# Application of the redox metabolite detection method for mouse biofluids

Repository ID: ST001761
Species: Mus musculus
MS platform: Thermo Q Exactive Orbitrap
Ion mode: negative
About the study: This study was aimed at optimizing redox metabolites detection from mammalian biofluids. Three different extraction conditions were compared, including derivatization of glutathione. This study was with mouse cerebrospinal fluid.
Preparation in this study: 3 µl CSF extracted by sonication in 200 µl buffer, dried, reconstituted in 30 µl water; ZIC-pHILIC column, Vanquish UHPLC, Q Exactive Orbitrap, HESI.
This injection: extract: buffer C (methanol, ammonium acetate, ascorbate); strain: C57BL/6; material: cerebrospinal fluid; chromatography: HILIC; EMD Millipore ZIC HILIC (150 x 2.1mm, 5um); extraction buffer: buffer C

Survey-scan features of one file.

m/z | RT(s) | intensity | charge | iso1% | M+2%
224.028 | 613 | 2.0e4 | - | - | -
235.027 | 613 | 1.9e4 | - | - | -
504.034 | 613 | 1.9e4 | - | - | -
298.972 | 614 | 3.2e4 | - | - | -
601.070 | 614 | 2.3e4 | - | - | -
424.043 | 615 | 1.5e5 | - | - | -
306.969 | 615 | 1.0e5 | - | - | -
381.049 | 615 | 8.0e4 | - | - | -
487.021 | 615 | 6.7e4 | 1 | 25 | -
421.073 | 615 | 6.6e4 | - | - | -
116.983 | 615 | 5.1e4 | - | - | -
204.999 | 615 | 4.9e4 | - | - | -
118.999 | 615 | 4.7e4 | - | - | -
503.982 | 615 | 4.5e4 | - | - | -
118.023 | 615 | 3.9e4 | - | - | -
291.084 | 615 | 3.4e4 | - | - | -
394.965 | 615 | 3.1e4 | - | - | -
250.986 | 615 | 2.5e4 | - | - | -
426.071 | 615 | 2.5e4 | - | - | -
146.046 | 615 | 2.4e4 | - | - | -
420.993 | 615 | 2.3e4 | - | - | -
225.186 | 615 | 2.1e4 | - | - | -
424.055 | 615 | 2.0e4 | - | - | -
315.034 | 615 | 1.9e4 | - | - | -
675.029 | 615 | 1.9e4 | - | - | -
471.026 | 615 | 1.7e4 | - | - | -
377.034 | 615 | 1.7e4 | - | - | -
393.049 | 616 | 1.1e5 | - | - | -
417.053 | 616 | 5.1e4 | - | - | -
374.042 | 616 | 4.6e4 | - | - | -
421.024 | 617 | 1.2e5 | 1 | 25 | 28
655.061 | 617 | 8.4e4 | - | - | -
399.042 | 617 | 5.8e4 | - | - | -
440.999 | 617 | 4.7e4 | - | - | -
184.977 | 617 | 4.3e4 | - | - | -
341.073 | 617 | 3.8e4 | - | - | -
439.035 | 617 | 3.5e4 | - | - | -
168.955 | 617 | 3.2e4 | - | - | -
153.092 | 617 | 2.8e4 | - | - | -
212.002 | 617 | 2.8e4 | - | - | -
265.164 | 617 | 2.5e4 | - | - | -
249.171 | 617 | 2.4e4 | - | - | -
464.989 | 617 | 2.2e4 | - | - | -
94.030 | 617 | 2.0e4 | - | - | -
299.026 | 617 | 2.0e4 | - | - | -
518.975 | 617 | 1.9e4 | - | - | -
320.963 | 617 | 1.8e4 | - | - | -
381.005 | 619 | 5.3e4 | - | - | -
293.997 | 619 | 3.5e4 | - | - | -
657.017 | 619 | 2.2e4 | - | - | -
126.020 | 620 | 3.3e4 | - | - | -
437.019 | 620 | 2.3e4 | - | - | -
163.077 | 620 | 2.3e4 | - | - | -
228.967 | 620 | 2.2e4 | - | - | -
415.037 | 620 | 2.1e4 | - | - | -
486.023 | 620 | 2.1e4 | - | - | -
158.127 | 622 | 7.9e4 | - | - | -
246.977 | 622 | 5.1e4 | - | - | -
443.006 | 622 | 3.4e4 | - | - | -
211.134 | 622 | 2.7e4 | - | - | -
322.934 | 622 | 2.5e4 | - | - | -
165.997 | 622 | 2.4e4 | - | - | -
294.179 | 622 | 1.9e4 | - | - | -
240.059 | 622 | 1.9e4 | - | - | -
374.989 | 622 | 1.9e4 | - | - | -
395.028 | 623 | 3.3e4 | - | - | -
312.172 | 623 | 1.7e4 | - | - | -
247.031 | 624 | 1.5e5 | - | - | -
392.052 | 624 | 1.0e5 | - | - | -
177.004 | 624 | 7.7e4 | - | - | -
377.017 | 624 | 6.7e4 | - | - | -
389.035 | 624 | 6.4e4 | - | - | -
305.052 | 624 | 6.1e4 | - | - | -
361.022 | 624 | 5.5e4 | - | - | -
347.043 | 624 | 5.4e4 | - | - | -
320.063 | 624 | 4.6e4 | - | - | -
409.008 | 624 | 4.6e4 | - | - | -
278.999 | 624 | 4.6e4 | - | - | -
116.007 | 624 | 4.3e4 | - | - | -
327.034 | 624 | 4.1e4 | - | - | -
174.017 | 624 | 3.7e4 | - | - | -
253.002 | 624 | 3.6e4 | - | - | -
302.052 | 624 | 3.4e4 | - | - | -
390.049 | 624 | 3.2e4 | - | - | -
169.123 | 624 | 3.1e4 | - | - | -
223.134 | 624 | 3.1e4 | - | - | -
112.040 | 624 | 3.1e4 | - | - | -
143.035 | 624 | 3.0e4 | - | - | -
388.972 | 624 | 2.9e4 | - | - | -
339.057 | 624 | 2.9e4 | - | - | -
335.043 | 624 | 2.6e4 | - | - | -
407.045 | 624 | 2.5e4 | - | - | -
163.113 | 624 | 2.4e4 | - | - | -
234.984 | 624 | 2.3e4 | - | - | -
152.989 | 624 | 2.2e4 | - | - | -
376.021 | 624 | 2.2e4 | - | - | -
142.015 | 624 | 2.0e4 | - | - | -
580.999 | 624 | 2.0e4 | - | - | -
406.044 | 624 | 1.9e4 | - | - | -
105.936 | 624 | 1.8e4 | - | - | -
